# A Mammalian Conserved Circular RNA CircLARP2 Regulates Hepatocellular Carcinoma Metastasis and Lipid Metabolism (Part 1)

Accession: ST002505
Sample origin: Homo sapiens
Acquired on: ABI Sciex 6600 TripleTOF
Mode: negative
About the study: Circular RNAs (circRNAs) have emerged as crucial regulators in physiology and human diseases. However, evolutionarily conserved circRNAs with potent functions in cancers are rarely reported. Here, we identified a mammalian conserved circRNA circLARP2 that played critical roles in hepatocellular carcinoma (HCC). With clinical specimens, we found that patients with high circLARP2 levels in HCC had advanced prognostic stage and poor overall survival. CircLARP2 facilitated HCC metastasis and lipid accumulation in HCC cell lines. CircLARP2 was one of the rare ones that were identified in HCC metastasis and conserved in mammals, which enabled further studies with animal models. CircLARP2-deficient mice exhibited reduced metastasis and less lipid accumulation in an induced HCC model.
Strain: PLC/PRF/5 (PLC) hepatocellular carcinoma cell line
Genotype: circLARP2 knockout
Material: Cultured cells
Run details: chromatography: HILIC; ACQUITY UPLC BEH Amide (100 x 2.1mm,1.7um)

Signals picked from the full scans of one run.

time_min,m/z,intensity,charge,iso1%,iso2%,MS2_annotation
5.41,574.992,2.5e4,1,21,6,
5.43,656.994,3.0e4,1,21,7,
5.44,345.015,2.5e4,-,-,-,
5.44,410.986,2.2e4,1,13,-,
5.44,427.018,1.5e4,-,-,-,
5.44,328.981,1.1e4,1,9,-,
5.45,492.990,1.3e4,-,-,-,
5.47,263.011,1.6e4,1,10,-,
5.51,498.055,3.4e4,-,-,-,
5.51,252.046,3.1e4,-,-,-,
5.51,580.057,2.3e4,-,-,-,
5.53,170.043,2.0e5,-,-,-,
5.53,363.075,6.2e4,-,-,-,
5.53,334.048,5.8e4,-,-,-,
5.53,281.070,3.1e4,-,-,-,
5.53,556.104,2.7e4,-,-,-,
5.53,638.111,1.4e4,1,22,-,
5.53,609.081,1.4e4,-,-,-,
5.53,667.139,1.2e4,-,-,-,
5.53,293.003,1.1e4,1,11,-,
5.54,392.102,8.4e4,1,10,-,
5.54,585.133,2.2e4,-,-,-,
5.54,725.191,1.9e4,-,-,-,
5.54,754.214,1.3e4,-,-,-,
5.54,696.164,1.2e4,-,-,-,
5.55,199.070,7.7e5,1,5,1,
5.55,421.126,2.1e5,1,12,2,
5.55,310.099,6.0e4,-,-,-,
5.55,211.000,5.4e4,-,-,-,C5H8O7P-
5.55,643.189,4.7e4,-,-,-,
5.55,533.158,2.4e4,-,-,-,
5.55,836.219,1.1e4,-,-,-,
5.56,574.174,2.2e4,1,22,-,
5.56,322.029,1.3e4,-,-,-,
5.57,352.119,2.7e4,-,-,-,
5.58,88.040,4.3e5,1,3,-,
5.58,311.098,6.5e4,1,11,3,
5.58,400.145,5.0e4,1,16,5,
5.58,161.045,2.7e4,-,-,-,
5.58,394.138,1.4e4,-,-,-,
5.59,241.088,3.3e5,1,6,1,
5.59,442.165,8.6e4,1,14,4,
5.59,130.060,7.6e4,1,6,-,
5.59,436.161,3.0e4,1,17,3,
5.59,223.080,9.8e3,-,-,-,
5.60,283.111,7.5e5,1,6,1,
5.60,265.101,1.7e4,-,-,-,
5.63,212.064,2.0e4,1,11,-,
5.63,288.083,1.2e4,1,13,-,
5.63,152.044,1.0e4,1,7,-,
5.64,858.423,1.5e4,1,53,12,
5.65,135.029,1.9e4,1,6,5,
5.67,229.080,4.2e4,-,-,-,
5.68,239.077,4.1e4,1,8,-,
5.68,271.100,4.0e4,-,-,-,
5.69,358.136,1.1e4,1,11,3,C12H24NO11-
5.70,200.054,2.9e4,1,13,-,
5.70,203.028,1.0e4,-,-,-,
5.71,275.063,1.0e4,-,-,-,
5.73,259.090,8.3e5,1,6,1,
5.73,400.130,3.6e4,1,17,-,
5.73,541.170,1.4e4,1,19,6,
5.74,118.050,5.7e5,1,3,1,
5.76,430.155,3.3e5,1,13,3,
5.76,311.099,2.0e4,1,14,4,
5.76,161.046,1.1e4,1,11,-,
5.79,639.347,1.8e4,1,26,-,
5.82,245.042,8.3e5,1,4,1,C6H14O8P-
5.82,386.082,5.0e4,-,-,-,
5.82,173.093,2.8e4,1,8,2,
5.83,896.484,5.4e4,1,42,11,
5.86,74.024,3.2e5,1,2,-,
5.86,215.064,2.8e4,1,10,-,
5.87,171.040,9.8e3,-,-,-,
5.90,155.045,1.3e4,-,-,-,
5.92,460.167,1.5e4,1,18,5,
5.93,341.106,1.0e4,1,19,-,
5.94,61.988,1.4e4,-,-,-,
5.98,195.050,1.2e5,1,5,1,
5.98,501.193,2.0e4,1,19,-,
6.08,290.087,1.4e4,1,11,-,C11H16NO8-
6.10,392.168,3.0e4,1,14,3,C15H26N3O9-
6.11,392.165,2.7e4,1,16,4,C15H26N3O9-
6.15,1054.551,1.8e4,1,45,13,
6.16,277.085,2.2e4,-,-,-,C10H17N2O5S-
6.16,797.415,1.9e4,1,40,9,
6.20,245.075,5.4e4,1,7,-,
6.20,231.059,4.0e4,-,-,-,
6.20,259.090,1.4e4,-,-,-,
6.20,258.069,1.3e4,-,-,-,
6.20,272.085,1.0e4,1,9,-,
6.21,361.138,4.0e4,1,13,3,
6.21,375.153,2.3e4,1,13,-,
6.21,152.995,1.0e4,-,-,-,
6.22,242.078,3.9e5,1,6,1,C7H17NO6P-
6.22,171.005,2.0e4,1,6,3,
6.22,78.959,1.9e4,-,-,-,
6.22,428.108,1.1e4,1,17,-,
6.22,256.096,1.1e4,1,12,-,
6.22,388.146,9.9e3,1,17,-,
6.24,316.114,1.8e5,1,8,-,C8H20NO6P [M+CH3COO]-
6.24,197.022,1.3e4,1,8,-,
6.24,101.024,9.6e3,1,6,-,
6.29,247.038,3.1e4,1,9,4,C8H11N2O5S-
6.29,183.040,1.4e4,1,8,-,
6.32,422.176,4.2e4,-,-,-,C16H28N3O10-
6.32,378.150,3.2e4,1,13,-,
6.32,308.096,1.8e4,-,-,-,C11H18NO9-
6.33,309.106,1.2e4,1,18,-,
6.34,367.103,1.4e5,1,10,3,
6.34,339.085,4.1e4,-,-,-,
6.34,366.106,3.0e4,-,-,-,
6.34,131.080,2.5e4,-,-,-,
6.34,215.032,1.7e4,-,-,-,
6.34,61.988,1.7e4,-,-,-,
6.34,174.087,1.1e4,-,-,-,
6.34,164.038,9.7e3,-,-,-,
6.35,179.055,1.2e6,1,5,1,
6.35,239.077,1.1e5,1,11,-,
6.35,161.044,9.4e4,1,8,-,
6.35,131.083,2.5e4,-,-,-,
6.35,359.118,2.5e4,-,-,-,C12H23O12-
6.35,104.035,1.7e4,-,-,-,
6.35,383.111,1.3e4,1,19,9,S-adenosylhomocysteine; C14H20N6O5S [M-H]-
6.35,177.039,1.1e4,1,6,-,
6.35,534.241,9.7e3,1,33,-,
6.36,154.062,1.6e5,1,8,1,
6.37,182.019,1.2e4,-,-,-,
6.39,391.097,3.4e4,-,-,-,
6.40,214.048,1.9e6,1,5,1,C5H13NO6P-
6.40,78.958,4.2e4,-,-,-,
6.40,140.012,3.4e4,-,-,-,
6.40,152.996,2.1e4,-,-,-,
6.40,245.113,1.7e4,-,-,-,C10H17N2O5-
6.41,451.084,1.7e5,1,11,3,
6.42,688.122,2.9e4,-,-,-,
6.43,925.167,2.8e4,1,22,9,
6.44,218.067,2.0e4,1,9,-,
6.45,556.165,2.9e4,1,22,7,
6.46,408.159,1.7e4,1,17,5,
6.47,117.019,8.9e4,1,5,1,
6.47,73.030,2.9e4,-,-,-,
6.50,634.069,1.5e4,1,19,-,
6.50,496.176,1.4e4,1,19,-,
6.53,154.062,1.4e5,-,-,-,
6.53,331.113,4.7e4,1,14,2,
6.53,131.034,1.1e4,-,-,-,
6.59,188.055,2.7e5,1,6,-,
6.59,170.045,3.0e4,1,8,-,
6.59,60.017,1.9e4,-,-,-,
6.59,144.066,1.5e4,1,9,-,
6.65,146.045,4.9e5,1,4,1,
6.65,128.035,1.2e5,1,8,-,
6.65,102.056,5.6e4,1,4,-,
6.65,445.157,3.4e4,1,24,-,
6.65,315.080,2.5e4,-,-,-,
6.66,572.080,1.4e4,1,24,-,
6.67,174.040,1.8e6,1,5,1,
6.67,130.051,1.4e5,1,6,-,C5H8NO3-
6.67,88.041,5.1e4,1,7,-,
6.67,156.029,4.3e4,1,9,-,
6.67,115.003,1.2e4,-,-,-,
6.68,114.019,5.4e4,1,5,-,
6.68,343.075,2.1e4,-,-,-,
6.69,371.071,1.8e4,1,19,-,
6.70,231.062,1.3e5,-,-,-,C8H11N2O6-
6.70,232.062,1.1e4,1,20,-,
6.72,405.162,1.2e4,-,-,-,C15H25N4O9-
6.75,261.072,1.5e5,1,8,2,
6.75,147.029,4.2e4,1,6,2,C5H7O5-
6.75,129.019,2.9e4,1,5,1,
6.78,335.074,2.2e4,1,10,-,
6.79,132.030,2.2e4,1,5,-,C4H6NO4-
6.79,243.062,9.7e3,1,12,-,C9H11N2O6-
6.81,664.116,3.2e4,1,23,5,
6.83,435.171,3.7e4,1,16,3,C16H27N4O10-
6.83,696.141,1.0e4,1,24,6,
6.85,428.212,4.3e4,1,18,-,
6.85,231.098,2.4e4,1,10,-,C9H15N2O5-
6.86,302.098,4.3e4,1,10,-,C11H16N3O7-
6.87,160.061,2.4e4,1,6,-,
6.87,217.082,1.2e4,1,11,2,C8H13N2O5-
6.88,361.170,1.3e4,1,15,-,
6.88,61.988,1.0e4,-,-,-,
6.90,225.098,5.6e4,1,9,2,C9H13N4O3-
6.91,376.102,9.7e3,1,11,4,
6.92,353.058,1.1e5,1,10,-,
6.92,375.039,1.5e4,-,-,-,
6.96,307.113,3.9e4,1,10,2,C11H19N2O8-
6.97,154.062,5.4e4,1,6,-,
6.99,492.192,1.8e4,1,20,-,
7.02,421.155,3.2e4,1,15,3,
7.02,247.092,1.6e4,1,13,2,
7.02,396.112,1.3e4,-,-,-,C14H22NO12-
7.06,133.014,1.8e4,1,5,-,Malic acid; C4H6O5 [M-H]-
7.07,185.056,1.9e4,1,8,-,
7.07,203.066,9.7e3,1,7,-,C7H11N2O5-
7.09,132.029,1.2e4,-,-,-,
7.10,522.203,1.4e4,1,22,5,
7.10,173.009,1.3e4,1,7,-,
